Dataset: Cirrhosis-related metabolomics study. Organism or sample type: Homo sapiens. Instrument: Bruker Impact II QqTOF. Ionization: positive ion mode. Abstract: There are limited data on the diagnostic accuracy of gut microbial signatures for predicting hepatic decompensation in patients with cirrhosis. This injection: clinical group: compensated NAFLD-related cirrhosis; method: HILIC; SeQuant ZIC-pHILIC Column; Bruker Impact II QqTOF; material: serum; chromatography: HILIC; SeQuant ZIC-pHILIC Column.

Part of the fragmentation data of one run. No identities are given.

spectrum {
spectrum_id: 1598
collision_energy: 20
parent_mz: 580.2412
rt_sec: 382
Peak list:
(289.2184, 100)
(572.3737, 85)
}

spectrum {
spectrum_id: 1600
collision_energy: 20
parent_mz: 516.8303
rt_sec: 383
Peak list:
(86.0966, 5)
(104.1078, 87)
(184.0720, 100)
(502.3313, 9)
}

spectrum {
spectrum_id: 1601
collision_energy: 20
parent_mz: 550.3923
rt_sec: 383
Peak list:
(104.1081, 100)
(184.0716, 95)
(496.3407, 31)
(548.3680, 100)
(550.3873, 98)
}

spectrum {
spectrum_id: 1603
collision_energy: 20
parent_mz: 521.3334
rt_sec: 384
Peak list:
(86.0966, 3)
(104.1076, 74)
(105.1110, 4)
(184.0717, 100)
(185.0749, 5)
(502.3307, 3)
}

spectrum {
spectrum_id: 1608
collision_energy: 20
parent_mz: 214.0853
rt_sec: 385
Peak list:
(112.0762, 6)
(121.0881, 17)
(122.0946, 5)
(136.0747, 61)
(137.0788, 6)
(150.0899, 9)
(151.0976, 100)
(152.0988, 7)
}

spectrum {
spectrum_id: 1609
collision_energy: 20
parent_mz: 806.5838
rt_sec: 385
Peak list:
(184.0716, 100)
}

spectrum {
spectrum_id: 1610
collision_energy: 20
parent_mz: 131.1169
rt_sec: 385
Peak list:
(73.0651, 100)
}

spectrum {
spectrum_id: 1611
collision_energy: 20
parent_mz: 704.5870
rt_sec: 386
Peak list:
(184.0718, 100)
(185.0741, 9)
(701.5565, 4)
(702.5627, 8)
(704.5793, 23)
}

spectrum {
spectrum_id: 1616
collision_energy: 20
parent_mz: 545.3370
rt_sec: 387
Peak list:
(86.0966, 6)
(104.1077, 100)
(105.1111, 5)
(184.0716, 95)
(185.0742, 7)
(526.3312, 6)
(545.3450, 57)
}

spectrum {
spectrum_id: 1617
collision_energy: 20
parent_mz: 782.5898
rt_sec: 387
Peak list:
(184.0714, 100)
(185.0755, 7)
(780.5656, 7)
}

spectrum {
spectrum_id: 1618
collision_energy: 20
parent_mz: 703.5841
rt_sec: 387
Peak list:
(184.0717, 100)
(185.0745, 7)
(701.5617, 13)
(703.5779, 45)
}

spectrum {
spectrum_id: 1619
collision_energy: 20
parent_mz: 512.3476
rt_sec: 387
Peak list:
(104.1076, 88)
(105.1114, 7)
(184.0710, 100)
(494.3245, 6)
(510.3566, 94)
}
